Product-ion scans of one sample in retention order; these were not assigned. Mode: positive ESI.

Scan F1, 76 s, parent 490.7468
# vs [>50%]
360.688
# s [20-50%]
361.190
# m [5-20%]
110.071, 116.070, 129.102, 244.130, 341.183, 361.691
# w [<5%]
245.130

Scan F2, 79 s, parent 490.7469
# vs [>50%]
360.688
# s [20-50%]
361.190
# m [5-20%]
110.070, 116.070, 120.080, 129.102, 244.129, 245.128, 361.691, 488.252

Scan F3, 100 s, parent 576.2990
# vs [>50%]
314.171, 576.299
# s [20-50%]
110.070, 155.093, 217.120, 235.119, 245.129, 266.124, 419.719, 428.212

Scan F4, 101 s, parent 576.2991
# vs [>50%]
314.170, 576.297
# s [20-50%]
110.070, 155.091, 217.119, 245.128, 266.123, 419.719
# m [5-20%]
235.119, 428.212

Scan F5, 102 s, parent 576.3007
# vs [>50%]
314.171, 576.298
# s [20-50%]
110.070, 155.092, 217.118, 266.125, 419.719
# m [5-20%]
235.118, 245.128, 363.176

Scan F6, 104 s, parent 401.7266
# vs [>50%]
244.128
# s [20-50%]
84.080, 129.101, 136.075, 147.078, 299.205
# m [5-20%]
110.071, 130.048, 181.132, 227.104

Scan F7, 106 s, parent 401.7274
# vs [>50%]
244.130
# s [20-50%]
84.080, 136.075, 147.075, 299.206
# m [5-20%]
86.094, 129.103, 130.050, 227.103, 396.262

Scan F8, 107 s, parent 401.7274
# vs [>50%]
244.130
# s [20-50%]
84.079, 129.101, 136.075, 147.074
# m [5-20%]
130.049, 227.103, 245.134, 261.124, 299.207

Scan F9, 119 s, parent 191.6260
# vs [>50%]
86.095, 110.070
# m [5-20%]
87.097, 110.100, 121.039, 135.091, 166.064, 178.133
# w [<5%]
84.076, 96.070

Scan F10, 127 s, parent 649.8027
# vs [>50%]
314.163, 649.802
# s [20-50%]
217.113, 221.097, 493.224
# m [5-20%]
235.113, 285.095, 315.166, 413.151, 541.750

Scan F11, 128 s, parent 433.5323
# vs [>50%]
388.153
# s [20-50%]
110.066, 217.109, 221.094, 388.655
# m [5-20%]
86.092, 101.067, 285.091, 296.148, 314.159

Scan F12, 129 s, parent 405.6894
# vs [>50%]
136.068
# s [20-50%]
244.116
# m [5-20%]
119.042, 120.073, 129.095, 137.070, 147.035, 147.068, 181.087, 391.177

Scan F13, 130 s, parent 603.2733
# vs [>50%]
244.113, 603.273
# m [5-20%]
130.040, 136.066, 147.066, 169.121, 197.114, 233.113, 245.115, 407.167

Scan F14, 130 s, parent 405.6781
# vs [>50%]
136.064
# s [20-50%]
244.109
# m [5-20%]
119.039, 120.070, 129.091, 137.067, 147.031, 147.064, 181.082, 391.165

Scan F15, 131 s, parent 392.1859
# vs [>50%]
183.134, 211.127
# s [20-50%]
392.186
# m [5-20%]
86.088, 110.061, 136.065, 184.137, 249.138, 295.141, 305.128

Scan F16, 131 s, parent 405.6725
# vs [>50%]
136.062
# s [20-50%]
244.106
# m [5-20%]
120.068, 129.089, 137.065, 147.029, 147.062, 181.080, 233.142, 391.160

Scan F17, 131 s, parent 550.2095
# vs [>50%]
532.201
# s [20-50%]
110.060, 137.057, 533.204, 550.210
# m [5-20%]
165.049, 193.042, 227.092, 234.086, 443.161

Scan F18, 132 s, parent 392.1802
# vs [>50%]
183.132, 211.125
# s [20-50%]
86.087, 392.180
# m [5-20%]
110.060, 116.058, 136.062, 244.142, 249.136, 295.137

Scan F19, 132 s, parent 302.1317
# vs [>50%]
86.087
# s [20-50%]
84.035, 84.072, 130.037, 136.061, 156.123, 183.095, 197.111, 233.105, 244.105

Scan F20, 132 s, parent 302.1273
# vs [>50%]
84.034, 86.086, 130.034, 136.060, 197.106, 244.102
# s [20-50%]
156.120, 227.078, 233.103, 261.094

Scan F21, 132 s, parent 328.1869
# vs [>50%]
229.130
# s [20-50%]
328.187
# m [5-20%]
86.086, 104.040, 169.113, 185.144, 197.107, 213.137, 230.132, 244.138

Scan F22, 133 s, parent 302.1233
# vs [>50%]
84.033, 130.032, 136.058, 197.104, 244.098
# s [20-50%]
147.057, 169.112, 227.075, 233.100, 261.090

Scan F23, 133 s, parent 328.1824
# vs [>50%]
229.126
# s [20-50%]
328.183
# m [5-20%]
86.084, 169.112, 185.142, 197.103, 230.129

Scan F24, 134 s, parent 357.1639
# vs [>50%]
84.032, 86.083, 129.083, 148.040, 226.087
# s [20-50%]
84.068, 102.040, 130.031, 213.117, 339.156

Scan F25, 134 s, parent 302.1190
# vs [>50%]
84.032, 130.032, 136.056, 197.101, 244.094
# s [20-50%]
84.068, 86.083, 169.109, 227.072, 233.096

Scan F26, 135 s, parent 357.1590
# vs [>50%]
84.031, 86.083, 129.082, 148.037, 226.084
# s [20-50%]
84.067, 102.038, 130.029, 213.115, 339.149

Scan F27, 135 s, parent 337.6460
# vs [>50%]
84.067, 116.052
# s [20-50%]
129.081, 136.054, 299.162
# m [5-20%]
110.054, 120.062, 181.106, 233.092, 261.082

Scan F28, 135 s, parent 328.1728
# vs [>50%]
229.120
# s [20-50%]
195.083, 328.173
# m [5-20%]
86.082, 129.083, 139.101, 167.092, 169.107, 197.099, 230.123

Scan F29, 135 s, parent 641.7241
# vs [>50%]
314.123, 641.724
# s [20-50%]
217.085, 235.082, 269.066
# m [5-20%]
110.053, 166.035, 315.125, 397.103, 485.169

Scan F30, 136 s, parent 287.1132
# vs [>50%]
116.050, 214.094
# s [20-50%]
142.073, 186.104
# m [5-20%]
112.068, 120.060, 127.065, 155.055, 169.080, 197.071

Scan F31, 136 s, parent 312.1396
# vs [>50%]
139.099, 167.089, 195.080
# s [20-50%]
272.089
# m [5-20%]
84.067, 112.068, 120.060, 122.076, 183.093, 200.116

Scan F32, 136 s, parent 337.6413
# vs [>50%]
84.066, 116.050, 120.060, 136.052, 143.094, 244.088
# s [20-50%]
86.081, 171.083, 233.089, 299.156

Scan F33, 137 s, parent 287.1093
# vs [>50%]
116.049, 214.091
# s [20-50%]
142.071, 186.101
# m [5-20%]
112.066, 120.058, 127.063, 155.053, 169.077, 215.093

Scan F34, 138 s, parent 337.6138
# vs [>50%]
143.090, 244.082
# s [20-50%]
147.047, 233.083
# m [5-20%]
130.024, 136.048, 171.079, 227.059, 245.085, 261.073

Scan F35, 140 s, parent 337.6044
# vs [>50%]
143.086, 244.075
# s [20-50%]
147.043, 233.076
# m [5-20%]
130.020, 136.044, 171.074, 227.053, 245.077, 261.066

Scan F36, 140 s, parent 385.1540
# vs [>50%]
215.088
# s [20-50%]
272.096
# m [5-20%]
86.075, 127.056, 155.044, 216.091, 385.153
# w [<5%]
268.102

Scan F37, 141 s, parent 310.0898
# vs [>50%]
104.026, 244.104
# m [5-20%]
84.059, 116.040, 120.050, 147.076, 217.080, 226.098, 245.072, 245.088

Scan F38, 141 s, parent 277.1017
# vs [>50%]
84.022, 86.074, 130.017, 183.103, 211.091, 244.069
# s [20-50%]
147.039, 169.090, 197.079, 227.046

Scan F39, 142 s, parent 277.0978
# vs [>50%]
84.021, 86.072, 130.015, 211.087, 244.065
# s [20-50%]
136.039, 147.037, 183.101, 227.043
# m [5-20%]
169.088

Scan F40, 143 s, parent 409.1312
# vs [>50%]
139.084, 195.059, 215.079
# s [20-50%]
83.036, 167.071, 298.094
# m [5-20%]
86.071, 153.059, 196.062, 197.072

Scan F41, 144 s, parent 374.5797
# vs [>50%]
167.032, 244.094
# s [20-50%]
185.038, 233.027
# m [5-20%]
102.024, 104.022, 147.069, 215.022, 217.070, 245.075

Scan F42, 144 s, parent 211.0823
# vs [>50%]
211.082
# m [5-20%]
86.070, 138.086, 154.028, 183.095, 195.034
# w [<5%]
98.031, 114.058, 155.033, 155.109

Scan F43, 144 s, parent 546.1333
# vs [>50%]
261.047, 376.077
# s [20-50%]
136.035, 233.060
# m [5-20%]
116.036, 143.076, 262.051, 268.087, 279.052, 377.080

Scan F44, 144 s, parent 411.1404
# vs [>50%]
215.076, 298.089
# s [20-50%]
153.057, 197.071, 411.141
# m [5-20%]
112.079, 139.082, 169.084, 181.044, 195.055

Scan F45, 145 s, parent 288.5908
# vs [>50%]
110.037, 116.034
# s [20-50%]
86.069, 178.079, 223.087, 251.074
# m [5-20%]
252.076
# w [<5%]
111.038, 161.059, 224.089

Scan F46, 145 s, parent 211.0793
# vs [>50%]
211.079
# m [5-20%]
86.069, 138.085, 154.026, 183.093
# w [<5%]
98.029, 114.056, 155.031, 155.106, 195.031

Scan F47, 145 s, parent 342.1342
# vs [>50%]
229.084
# s [20-50%]
342.134
# m [5-20%]
86.069, 183.093, 211.080, 230.087

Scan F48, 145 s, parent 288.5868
# vs [>50%]
110.035, 116.033, 251.070
# s [20-50%]
86.068, 178.077, 223.084
# m [5-20%]
111.037, 117.036, 161.057, 252.072

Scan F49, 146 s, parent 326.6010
# vs [>50%]
244.051
# s [20-50%]
86.068, 147.029, 169.079, 185.106
# m [5-20%]
130.007, 197.066, 213.092, 227.030, 310.113

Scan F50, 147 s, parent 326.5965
# vs [>50%]
244.048
# s [20-50%]
86.067, 147.027, 169.076, 185.103
# m [5-20%]
130.006, 197.062, 213.089, 227.027, 310.109

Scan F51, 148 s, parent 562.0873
# vs [>50%]
229.072
# m [5-20%]
104.014, 130.038, 175.044, 185.025, 203.029, 230.074, 316.018, 360.065
# w [<5%]
562.086

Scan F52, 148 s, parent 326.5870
# vs [>50%]
128.060, 244.041
# s [20-50%]
86.064, 169.072, 185.098, 213.046, 213.082
# m [5-20%]
147.023, 217.042, 310.101

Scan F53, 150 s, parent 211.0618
# vs [>50%]
211.061
# m [5-20%]
86.062, 114.046, 138.073, 154.013, 183.077
# w [<5%]
94.030, 98.022, 155.097, 166.059

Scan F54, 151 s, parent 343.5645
# vs [>50%]
229.062
# s [20-50%]
142.040, 214.043
# m [5-20%]
112.041, 127.034, 156.031, 169.040, 186.060, 230.064, 311.057

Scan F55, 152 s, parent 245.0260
# vs [>50%]
245.026
# s [20-50%]
120.030, 154.009
# m [5-20%]
153.001, 172.039, 217.044
# w [<5%]
98.018, 121.032, 130.994, 155.011

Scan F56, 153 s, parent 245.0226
# vs [>50%]
245.023
# s [20-50%]
120.028, 154.007
# m [5-20%]
172.036, 217.039
# w [<5%]
98.017, 121.031, 126.023, 152.999, 155.011

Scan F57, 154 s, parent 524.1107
# vs [>50%]
169.058, 197.041, 312.053
# s [20-50%]
116.018, 185.081, 213.064, 310.074, 409.098
# m [5-20%]
86.057, 313.055

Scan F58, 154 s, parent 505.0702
# vs [>50%]
229.049
# m [5-20%]
86.056, 136.012, 230.051, 249.045

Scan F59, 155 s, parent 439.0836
# vs [>50%]
211.044, 324.075, 439.084
# s [20-50%]
86.055, 183.062, 229.046, 326.053
# m [5-20%]
116.014, 212.047, 325.078

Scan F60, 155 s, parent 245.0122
# vs [>50%]
245.012
# s [20-50%]
120.023, 154.000
# m [5-20%]
98.012, 172.031, 217.031
# w [<5%]
121.026, 152.991, 155.003

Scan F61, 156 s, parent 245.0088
# vs [>50%]
120.021, 245.009
# s [20-50%]
153.998
# m [5-20%]
98.011, 172.028, 217.027
# w [<5%]
121.024, 152.991, 155.001, 218.031

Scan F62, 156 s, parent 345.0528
# vs [>50%]
110.017, 229.043, 251.028
# s [20-50%]
86.054, 116.013, 178.047, 223.046
# m [5-20%]
137.998, 165.980, 252.030

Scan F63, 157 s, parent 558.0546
# vs [>50%]
360.015
# s [20-50%]
263.010, 361.018
# w [<5%]
264.012

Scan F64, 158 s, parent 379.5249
# vs [>50%]
118.028, 143.048, 217.030, 226.993, 245.010, 268.036, 344.015
# s [20-50%]
102.005, 120.022, 171.030

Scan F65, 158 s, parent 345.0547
# vs [>50%]
110.017, 116.014, 229.045, 251.030
# s [20-50%]
86.053, 178.048, 223.048
# m [5-20%]
137.999, 165.980, 183.061

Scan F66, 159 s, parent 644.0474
# vs [>50%]
229.046, 344.018, 530.046
# s [20-50%]
127.026, 155.008, 531.049, 588.024
# m [5-20%]
180.028, 217.030, 226.995

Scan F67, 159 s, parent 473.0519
# vs [>50%]
229.046
# m [5-20%]
86.055, 116.014, 120.023, 211.044, 217.031, 230.047, 245.012, 376.045, 473.053

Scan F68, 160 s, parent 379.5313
# vs [>50%]
118.030, 143.050, 217.032, 226.996, 245.016, 344.021
# s [20-50%]
102.007, 120.024, 171.031, 229.011

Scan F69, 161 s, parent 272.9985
# vs [>50%]
254.997, 272.998
# s [20-50%]
133.015, 227.014
# m [5-20%]
179.000, 195.001, 210.990, 211.996, 213.004, 255.999

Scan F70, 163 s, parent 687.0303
# vs [>50%]
229.054, 685.065
# s [20-50%]
216.987, 217.995, 331.030, 440.056, 684.069
# m [5-20%]
120.027, 212.010, 230.056

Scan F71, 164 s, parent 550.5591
# vs [>50%]
230.016
# s [20-50%]
136.017, 155.015, 217.042
# m [5-20%]
183.071, 231.001, 235.044, 263.028, 337.080, 365.064

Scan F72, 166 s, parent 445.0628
# vs [>50%]
136.019, 229.061, 235.048, 383.073
# s [20-50%]
217.046, 399.038
# m [5-20%]
155.017, 245.028, 263.032, 286.060

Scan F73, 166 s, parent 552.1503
# vs [>50%]
229.061, 552.151
# s [20-50%]
183.074, 211.058, 324.097
# m [5-20%]
86.060, 230.021, 230.062, 342.098, 439.113

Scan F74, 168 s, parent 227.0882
# vs [>50%]
86.063, 227.089
# m [5-20%]
154.098, 182.081, 199.105
# w [<5%]
114.047, 183.024

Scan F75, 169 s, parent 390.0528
# vs [>50%]
86.062, 120.034, 132.051, 166.023, 231.024
# s [20-50%]
84.011, 121.036, 184.004, 197.051, 230.011

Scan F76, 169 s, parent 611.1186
# vs [>50%]
245.021
# m [5-20%]
86.063, 169.070, 174.001, 197.054, 246.024, 287.042, 296.085, 395.117, 583.104

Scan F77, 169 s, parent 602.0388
# vs [>50%]
217.052, 340.006, 360.057
# s [20-50%]
116.026, 120.034, 167.019, 245.035, 361.060, 459.033, 487.019

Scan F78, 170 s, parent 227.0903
# vs [>50%]
86.063, 227.091
# s [20-50%]
182.085
# m [5-20%]
114.047, 154.102, 199.105
# w [<5%]
98.059, 115.056, 155.103, 183.089

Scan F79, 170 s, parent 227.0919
# vs [>50%]
227.092
# s [20-50%]
86.063
# m [5-20%]
87.067, 114.049, 154.099, 181.032, 182.083, 199.105
# w [<5%]
115.057, 199.998

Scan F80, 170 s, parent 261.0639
# vs [>50%]
120.036, 261.063
# s [20-50%]
86.065
# m [5-20%]
105.030, 114.048, 121.039, 132.031, 188.075, 216.059, 233.079

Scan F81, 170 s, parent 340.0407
# vs [>50%]
234.037, 340.041
# s [20-50%]
116.027, 167.991, 212.039
# m [5-20%]
107.009, 137.020, 219.018, 233.029, 235.040

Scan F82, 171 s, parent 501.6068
# vs [>50%]
136.026, 185.098, 229.073, 383.092
# s [20-50%]
86.064, 120.037, 155.026, 213.083, 217.055, 399.060

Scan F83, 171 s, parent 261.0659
# vs [>50%]
120.037, 261.066
# s [20-50%]
86.064
# m [5-20%]
91.020, 114.050, 121.039, 188.075, 216.061, 233.081, 234.084

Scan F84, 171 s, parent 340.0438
# vs [>50%]
116.027, 212.042, 234.040, 340.043
# s [20-50%]
86.065, 185.040
# m [5-20%]
107.009, 195.020, 235.043, 325.085

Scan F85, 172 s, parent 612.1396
# vs [>50%]
174.005, 199.074, 287.049, 344.061
# s [20-50%]
120.037, 171.088, 217.056, 230.033, 245.032, 259.063

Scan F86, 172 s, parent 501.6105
# vs [>50%]
229.075
# s [20-50%]
86.066, 136.028, 185.101, 213.085, 217.059, 383.094
# m [5-20%]
120.039, 155.026, 286.073

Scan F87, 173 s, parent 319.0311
# vs [>50%]
177.999, 273.041
# s [20-50%]
205.003, 205.986, 319.031
# m [5-20%]
159.995, 179.002, 187.981, 255.037, 274.045

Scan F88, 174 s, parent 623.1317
# vs [>50%]
229.077
# s [20-50%]
606.110
# m [5-20%]
120.039, 212.031, 230.081, 281.054, 309.040, 395.062, 440.104, 607.112

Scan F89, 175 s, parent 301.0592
# vs [>50%]
301.059
# m [5-20%]
146.036, 161.056, 189.042, 207.047, 241.057, 255.068, 283.054
# w [<5%]
163.070, 284.057

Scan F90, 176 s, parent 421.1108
# vs [>50%]
151.075, 207.046, 215.071
# m [5-20%]
152.078, 179.061, 208.048, 216.074

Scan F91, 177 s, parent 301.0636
# vs [>50%]
301.064
# s [20-50%]
161.058
# m [5-20%]
103.023, 129.063, 145.033, 177.049, 207.051, 239.043, 255.071, 283.059

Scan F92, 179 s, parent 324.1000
# vs [>50%]
324.100
# s [20-50%]
179.067, 207.054
# m [5-20%]
120.045, 132.042, 137.029, 151.079, 167.072, 178.034, 180.067

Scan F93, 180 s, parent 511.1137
# vs [>50%]
130.028, 227.054, 255.042
# s [20-50%]
283.029
# m [5-20%]
131.030, 228.057, 229.090, 256.046, 284.033, 380.057

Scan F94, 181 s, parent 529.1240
# vs [>50%]
227.057, 255.044, 283.032
# s [20-50%]
130.030, 229.093
# m [5-20%]
228.060, 256.047, 284.033, 380.059

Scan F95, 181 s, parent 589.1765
# vs [>50%]
326.120
# s [20-50%]
151.009, 219.053, 229.093, 236.076, 264.064
# m [5-20%]
151.992, 163.006, 184.026, 327.123

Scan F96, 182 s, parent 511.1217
# vs [>50%]
227.059, 255.046
# s [20-50%]
130.030, 229.093, 283.033
# m [5-20%]
228.060, 245.052, 256.050, 284.036, 380.061

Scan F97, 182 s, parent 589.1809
# vs [>50%]
326.122
# s [20-50%]
151.010, 184.028, 229.094, 236.077, 264.065
# m [5-20%]
163.007, 219.055, 319.063, 327.126

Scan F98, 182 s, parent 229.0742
# vs [>50%]
108.016, 148.036, 229.073
# m [5-20%]
109.019, 138.043

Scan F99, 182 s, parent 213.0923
# vs [>50%]
213.091
# m [5-20%]
168.096
# w [<5%]
98.038, 120.049, 125.953, 152.013, 155.037, 164.026, 182.043, 184.100

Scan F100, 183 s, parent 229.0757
# vs [>50%]
108.016, 148.037, 229.075
# s [20-50%]
94.004, 181.050
# m [5-20%]
149.043, 153.029, 155.032, 182.107, 185.056

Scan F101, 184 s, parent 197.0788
# vs [>50%]
197.079
# s [20-50%]
123.060, 149.071
# m [5-20%]
124.081, 154.033, 169.090
# w [<5%]
122.054, 136.067, 149.043, 150.083

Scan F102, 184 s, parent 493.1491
# vs [>50%]
194.072, 279.068
# s [20-50%]
223.091, 376.098
# m [5-20%]
195.075, 269.087, 280.071, 348.113, 447.154, 493.149

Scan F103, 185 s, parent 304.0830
# vs [>50%]
230.028, 286.072, 304.081
# s [20-50%]
115.026, 143.039, 171.025, 188.099, 231.031, 258.090
# m [5-20%]
117.041

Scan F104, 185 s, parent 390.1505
# vs [>50%]
188.101, 277.091, 390.151
# s [20-50%]
120.053, 132.049, 273.099
# m [5-20%]
130.034, 189.103, 245.109, 278.095

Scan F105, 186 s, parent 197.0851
# vs [>50%]
197.085
# m [5-20%]
98.037, 141.109, 149.074, 154.026, 169.096
# w [<5%]
100.056, 115.051, 125.087, 180.045

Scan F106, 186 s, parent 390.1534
# vs [>50%]
188.102, 277.093, 390.153
# s [20-50%]
120.055, 132.052, 273.098
# m [5-20%]
86.077, 245.115, 278.095, 388.063

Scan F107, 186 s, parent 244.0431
# vs [>50%]
170.060, 198.050, 216.054
# s [20-50%]
86.076, 105.045, 154.039, 199.052, 217.056
# m [5-20%]
120.054, 171.062

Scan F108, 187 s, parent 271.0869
# vs [>50%]
271.087
# s [20-50%]
211.078, 225.091, 253.080
# m [5-20%]
144.050, 147.059, 168.044, 196.057, 209.064, 254.084

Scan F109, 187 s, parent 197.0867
# vs [>50%]
197.086
# m [5-20%]
98.039, 141.109, 149.072, 154.040, 169.099
# w [<5%]
113.046, 123.055, 124.084, 125.090

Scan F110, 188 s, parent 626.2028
# vs [>50%]
178.025, 211.101, 273.079, 301.069, 326.142, 398.102
# s [20-50%]
183.112, 206.014, 511.164
# m [5-20%]
116.047

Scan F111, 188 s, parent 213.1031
# vs [>50%]
213.103
# w [<5%]
86.069, 114.066, 121.054, 149.081, 160.007, 180.011, 184.038, 194.057, 196.043

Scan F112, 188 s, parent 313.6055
# vs [>50%]
116.046, 178.025, 273.080, 301.069
# s [20-50%]
86.078, 206.014
# m [5-20%]
120.056, 160.019, 274.081, 302.072

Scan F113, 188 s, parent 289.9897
# vs [>50%]
215.966, 243.992, 289.990
# m [5-20%]
160.007, 188.958, 198.980, 210.016, 211.017, 226.969, 244.995

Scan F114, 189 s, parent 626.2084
# vs [>50%]
211.103, 273.082, 301.071, 326.144, 398.105
# s [20-50%]
178.026, 183.113, 206.016, 511.168
# m [5-20%]
399.108

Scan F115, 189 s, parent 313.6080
# vs [>50%]
116.047, 178.026, 273.081, 301.071
# s [20-50%]
206.016
# m [5-20%]
86.078, 160.019, 179.028, 188.006, 274.086

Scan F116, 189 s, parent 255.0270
# vs [>50%]
181.040, 227.037, 255.027
# s [20-50%]
154.035, 209.030
# m [5-20%]
155.029, 182.025, 182.044, 228.040, 237.020

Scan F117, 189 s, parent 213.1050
# vs [>50%]
213.106
# w [<5%]
84.947, 87.083, 97.044, 155.039, 156.028, 184.113, 185.069, 187.090, 189.012

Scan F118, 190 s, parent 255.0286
# vs [>50%]
181.042, 227.040, 255.028
# s [20-50%]
209.032
# m [5-20%]
154.035, 182.045, 228.040, 237.022
# w [<5%]
155.038, 239.074

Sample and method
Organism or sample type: Klebsiella oxytoca
Instrument: maXis 4G
Study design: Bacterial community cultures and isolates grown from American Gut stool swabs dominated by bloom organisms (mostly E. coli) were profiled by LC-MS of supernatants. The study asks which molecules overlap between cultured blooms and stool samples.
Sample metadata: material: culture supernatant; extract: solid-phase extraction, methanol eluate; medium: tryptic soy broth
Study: AMG Bloom Attack
